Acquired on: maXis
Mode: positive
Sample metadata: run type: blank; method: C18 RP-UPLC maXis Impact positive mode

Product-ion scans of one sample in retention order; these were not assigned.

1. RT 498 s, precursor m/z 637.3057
(637.3063,3667)  (583.2491,633)  (582.2475,3123)  (581.2434,10000)  (526.1838,972)  (525.1802,3091)  (469.1186,551)  (394.0904,715)  (393.0875,3926)  (338.0297,318)  (337.0240,3005)  (295.1103,245)  (239.0495,481)  (189.1638,209)  (147.1176,861)

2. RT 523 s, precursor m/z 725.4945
(725.4977,10000)  (679.4524,465)  (666.4742,887)  (543.4960,742)  (542.4902,1062)  (467.3071,664)  (365.1389,507)  (184.0753,598)  (117.0914,646)

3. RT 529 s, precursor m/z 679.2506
(366.1406,2499)  (365.1360,10000)  (338.1065,1140)  (337.1062,5518)

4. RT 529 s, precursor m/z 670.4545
(670.4552,10000)  (668.4075,542)  (667.4025,988)

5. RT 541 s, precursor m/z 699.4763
(699.4759,2336)  (185.0786,210)  (184.0735,10000)  (117.0917,247)

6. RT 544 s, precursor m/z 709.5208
(707.4766,645)  (706.5041,396)  (694.6481,525)  (680.4663,425)  (679.4578,836)  (621.4131,1412)  (563.3676,888)  (545.3649,477)  (505.3377,1412)  (447.2921,1757)  (389.2539,1141)  (371.2400,367)  (366.1381,2057)  (365.1371,10000)  (337.1031,955)  (331.2165,396)  (329.2012,396)  (233.1770,1322)  (195.1473,1241)  (186.1255,873)  (185.0765,544)  (184.0754,663)  (175.1324,2067)  (166.1278,1284)  (157.1197,988)  (137.1100,1732)  (117.0934,2167)  (115.0747,1131)  (108.0879,2715)  (99.0788,592)  (87.0441,845)

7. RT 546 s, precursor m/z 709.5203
(707.4661,341)  (706.4644,365)  (621.4165,741)  (564.3749,517)  (563.3743,845)  (545.3611,409)  (506.3466,324)  (505.3414,814)  (487.3059,320)  (447.2889,833)  (429.2715,489)  (389.2480,505)  (371.2431,437)  (366.1374,2031)  (365.1369,10000)  (337.1031,745)  (313.2010,453)  (233.1730,986)  (195.1586,320)  (186.1215,525)  (184.0724,1338)  (175.1343,1298)  (166.1295,1270)  (157.1208,1034)  (157.1007,557)  (137.1077,1490)  (117.0907,2729)  (115.0756,825)  (108.0867,1963)  (99.0808,945)  (79.0651,509)

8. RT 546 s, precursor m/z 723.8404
(679.4607,4192)  (666.4822,5162)  (621.4178,3686)  (542.4869,4838)  (505.3460,3963)  (505.3161,3593)  (467.3100,6726)  (447.2919,5527)  (438.2812,6356)  (389.2558,4101)  (380.2386,5068)  (233.1726,4885)  (184.0741,10000)

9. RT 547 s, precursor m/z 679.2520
(647.6348,237)  (646.6318,621)  (645.6313,1877)  (382.3846,280)  (381.3850,2212)  (367.1396,292)  (366.1389,2159)  (365.3648,231)  (365.1358,10000)  (364.3590,368)  (338.1082,1411)  (337.1046,4851)

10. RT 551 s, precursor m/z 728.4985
(728.4968,2954)  (726.8335,1301)  (726.4994,3015)  (726.1663,6528)  (725.8312,10000)  (725.4941,6460)  (666.4836,292)  (542.4986,220)  (505.3370,296)  (389.2475,285)  (337.1048,236)  (184.0730,3042)  (175.1362,205)

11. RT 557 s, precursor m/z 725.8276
(725.8293,10000)  (723.3932,500)  (684.2270,219)  (683.2331,490)  (666.4864,194)  (525.8565,204)  (505.3415,272)  (496.3294,296)  (467.8091,185)  (467.3108,425)  (447.2918,265)  (438.2865,362)  (409.2619,294)  (380.2477,209)  (361.2744,403)  (337.1047,245)  (261.1404,240)  (233.1779,345)  (215.1431,209)  (184.0733,2159)  (157.1248,204)  (117.0892,362)  (115.0743,216)  (108.0866,194)

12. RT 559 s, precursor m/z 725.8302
(725.8303,10000)  (723.4014,508)  (679.4677,255)  (563.3773,211)  (554.3734,209)  (525.3528,226)  (505.3421,403)  (496.3320,224)  (467.8098,297)  (467.3079,312)  (438.2839,690)  (409.2701,558)  (389.2508,417)  (380.7479,201)  (380.2433,258)  (337.1060,383)  (313.1994,226)  (186.1176,243)  (184.0747,1400)  (175.1340,413)  (174.0744,241)  (157.1240,226)  (117.0906,493)  (108.0865,287)  (59.0531,191)

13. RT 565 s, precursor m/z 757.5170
(757.5176,10000)  (184.0729,2610)

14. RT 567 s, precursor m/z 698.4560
(698.4511,10000)  (680.6448,475)  (675.9466,611)  (675.4427,492)  (401.3539,457)  (384.3302,759)  (337.1017,925)  (184.0732,5044)  (87.0449,486)

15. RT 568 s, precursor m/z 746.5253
(746.5206,976)  (744.8420,10000)  (744.5001,3034)  (744.1721,1961)  (737.5132,909)  (679.4553,785)  (621.4137,1244)  (563.3747,1416)  (505.3303,804)  (445.2772,957)  (389.2552,1177)  (387.2407,976)  (331.2175,747)  (313.1839,727)  (233.1734,1138)  (186.1288,1416)  (184.0709,2362)  (115.0753,909)

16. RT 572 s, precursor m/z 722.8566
(720.4820,2664)  (409.2780,2228)  (380.2475,2418)  (233.1757,5244)  (175.1347,6030)  (157.1248,2581)  (117.0911,10000)  (115.0761,3289)  (99.0801,3914)  (87.0445,2610)

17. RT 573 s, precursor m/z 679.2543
(677.4789,341)  (677.4025,816)  (367.1424,658)  (366.1417,1904)  (365.1361,10000)  (365.0654,275)  (339.1124,285)  (338.1101,1078)  (337.1057,4065)

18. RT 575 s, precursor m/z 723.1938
(721.5118,2239)  (720.4723,2267)  (438.2769,2761)  (229.1435,2413)  (175.1316,7964)  (157.1253,3228)  (117.0909,10000)  (115.0741,2209)  (87.0453,3169)

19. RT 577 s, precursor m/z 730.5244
(728.9720,783)  (728.4756,3853)  (727.9750,8701)  (727.4689,10000)  (727.1658,724)  (726.8226,730)  (704.9635,611)  (679.4528,1265)  (621.4269,778)  (563.3739,718)  (505.3343,1086)  (487.3206,481)  (447.2975,819)  (429.2803,908)  (390.2645,457)  (389.2561,801)  (371.2425,594)  (291.2164,754)  (233.1770,1970)  (215.1647,540)  (195.1507,528)  (184.0732,2546)  (176.7896,457)  (175.1332,1733)  (166.1283,1566)  (157.1211,2255)  (137.1064,1039)  (117.0920,2339)  (115.0744,1448)  (108.0869,2991)  (99.0794,481)  (87.0458,1116)  (81.0344,499)  (59.0523,487)

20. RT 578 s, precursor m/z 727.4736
(727.4690,5854)  (725.8276,10000)  (725.7015,329)  (725.4963,6821)  (704.9672,603)  (679.4655,843)  (622.4259,424)  (621.4177,723)  (563.3730,471)  (545.3683,398)  (505.3408,997)  (487.3287,368)  (447.2996,620)  (438.2907,346)  (429.2803,458)  (389.2580,782)  (233.1749,997)  (215.1493,513)  (195.1507,351)  (186.1208,449)  (184.0770,744)  (176.1357,389)  (175.1317,1039)  (157.1229,552)  (137.1089,1185)  (117.0908,2010)  (115.0759,898)  (108.0865,2233)  (99.0827,718)  (87.0465,774)

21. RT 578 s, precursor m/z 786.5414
(787.0394,7217)  (786.5370,10000)  (786.0310,1619)  (785.5302,2284)

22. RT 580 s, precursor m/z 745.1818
(745.1783,10000)  (679.4674,235)  (505.3318,271)  (467.3134,448)  (447.2920,255)  (438.2903,238)  (409.2649,299)  (389.2524,249)  (380.2468,376)  (232.1144,244)  (117.0919,257)

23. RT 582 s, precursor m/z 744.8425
(744.8446,10000)  (737.5065,315)  (621.4160,243)  (563.3807,237)  (554.3726,237)  (525.3516,232)  (505.3424,220)  (496.3314,420)  (447.2888,223)  (409.2679,405)  (380.7496,312)  (380.2463,321)  (351.2269,226)  (155.0768,232)

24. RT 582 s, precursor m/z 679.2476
(677.4150,369)  (366.1379,2162)  (365.1367,10000)  (338.1066,534)  (337.1048,4775)  (294.2773,292)

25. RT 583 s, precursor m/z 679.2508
(677.5606,300)  (677.4091,540)  (367.1497,367)  (366.1397,2422)  (365.1369,10000)  (338.1126,1305)  (337.1060,4180)  (99.0859,311)

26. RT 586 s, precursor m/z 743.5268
(738.5109,3926)  (737.4892,4299)  (679.4536,3691)  (583.8952,3691)  (525.3521,6309)  (467.8054,6963)  (467.3143,7432)  (409.7521,4438)  (409.2671,7476)  (389.2511,3691)  (232.1128,5142)  (203.0955,3831)  (175.1330,10000)  (174.0749,5562)

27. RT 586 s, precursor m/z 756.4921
(756.4897,10000)  (737.5035,506)  (733.4929,689)  (669.4326,480)  (447.2913,506)

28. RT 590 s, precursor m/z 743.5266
(737.4910,5869)  (680.7711,3879)  (679.4635,4626)  (563.3784,3931)  (525.3525,5322)  (496.3247,8706)  (467.8052,5024)  (467.3104,7759)  (447.2911,7163)  (438.2853,5918)  (409.7728,6665)  (409.2703,10000)  (389.2561,5024)  (380.2436,7861)  (261.1320,5474)  (232.1182,4924)  (155.0782,4875)  (117.0888,9951)  (115.0773,4775)  (87.0445,4329)

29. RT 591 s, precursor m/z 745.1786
(745.1762,10000)  (738.5012,196)  (737.4953,197)  (679.4547,224)  (621.4185,196)  (583.3915,148)  (563.3697,180)  (554.3715,204)  (525.8495,234)  (525.3544,223)  (505.3388,262)  (496.8363,182)  (496.3345,130)  (467.8173,175)  (467.3143,264)  (447.2887,201)  (438.7887,161)  (438.2771,169)  (409.7670,125)  (389.2515,289)  (351.2280,123)  (233.1149,120)  (232.1173,145)  (186.1221,120)  (175.1297,223)  (117.0913,199)  (108.0893,122)

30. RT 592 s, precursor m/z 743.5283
(737.5114,5293)  (680.4664,5176)  (612.4185,6470)  (563.3790,8179)  (525.8522,8999)  (496.8272,6294)  (496.3303,5825)  (468.3114,5469)  (467.8160,9351)  (467.3079,10000)  (447.2957,4470)  (409.7742,7764)  (409.2675,9707)  (389.2507,7998)  (380.2422,6943)  (337.1064,4470)  (233.1772,7881)  (204.0938,4646)

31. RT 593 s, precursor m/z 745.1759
(745.1776,10000)  (737.4996,423)  (679.4621,182)  (621.4129,129)  (583.8892,184)  (583.3937,145)  (563.3768,251)  (554.8761,126)  (525.8697,154)  (525.3557,205)  (496.8185,129)  (496.3241,119)  (467.8139,123)  (467.3116,254)  (447.2956,172)  (438.7891,148)  (438.2911,298)  (409.7715,140)  (409.2696,277)  (389.2499,236)  (379.2444,120)  (331.2111,148)  (261.1361,184)  (233.1764,172)  (203.0928,224)  (175.1354,116)  (157.1227,173)  (155.0787,131)  (117.0917,234)

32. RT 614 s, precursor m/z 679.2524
(677.4152,679)  (367.1433,330)  (366.1376,1823)  (365.1353,10000)  (338.1080,1005)  (337.1067,5483)  (262.2494,277)

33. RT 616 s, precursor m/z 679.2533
(677.4113,754)  (664.6164,303)  (366.1410,1716)  (365.1369,10000)  (365.0782,448)  (338.1107,701)  (337.1035,5176)  (337.0559,532)  (288.8791,341)  (280.2635,464)

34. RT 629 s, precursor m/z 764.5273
(764.5245,10000)  (737.4916,588)  (621.4106,389)  (525.3529,419)  (505.3409,489)  (496.3276,613)  (467.3108,588)  (438.2884,379)  (409.2628,424)  (365.1377,389)  (261.1311,648)  (232.1133,583)  (175.1323,419)  (174.0736,603)

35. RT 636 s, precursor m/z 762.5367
(737.5032,5298)  (679.4593,5088)  (583.3980,4402)  (525.3489,4529)  (505.3367,4402)  (496.8285,4443)  (467.8064,5044)  (467.3139,6411)  (438.2882,4187)  (409.7699,3291)  (409.2734,5430)  (389.2563,4358)  (380.2463,6284)  (261.1406,4060)  (233.1132,3760)  (232.1149,10000)  (204.0947,3462)  (175.1327,3247)  (174.0713,4060)  (115.0756,3291)

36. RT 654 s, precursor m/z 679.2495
(677.4091,1003)  (366.1383,2151)  (365.1374,10000)  (338.1089,938)  (337.1054,4004)  (290.8769,399)  (288.8815,539)

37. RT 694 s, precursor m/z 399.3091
(399.3104,10000)  (397.2995,1135)  (133.9759,459)  (115.9650,1545)

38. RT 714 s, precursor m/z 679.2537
(677.4091,1600)  (366.1365,2313)  (365.1361,10000)  (338.1085,1469)  (337.1051,5483)

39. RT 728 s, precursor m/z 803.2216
(803.2182,10000)  (737.5008,259)  (612.4199,266)  (554.3655,297)  (525.8456,251)  (496.8331,211)  (438.2879,405)  (409.2733,397)  (380.2468,234)

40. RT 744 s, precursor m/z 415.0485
(415.0427,309)  (284.0283,307)  (283.0257,2776)  (266.9949,299)  (265.0163,682)  (257.0091,277)  (240.0062,343)  (239.0004,1765)  (230.9942,443)  (220.9887,315)  (212.9843,841)  (195.0117,893)  (194.9735,300)  (177.0020,206)  (168.9962,561)  (150.9847,1158)  (150.0634,899)  (149.0596,10000)  (106.0380,277)  (105.0342,3335)
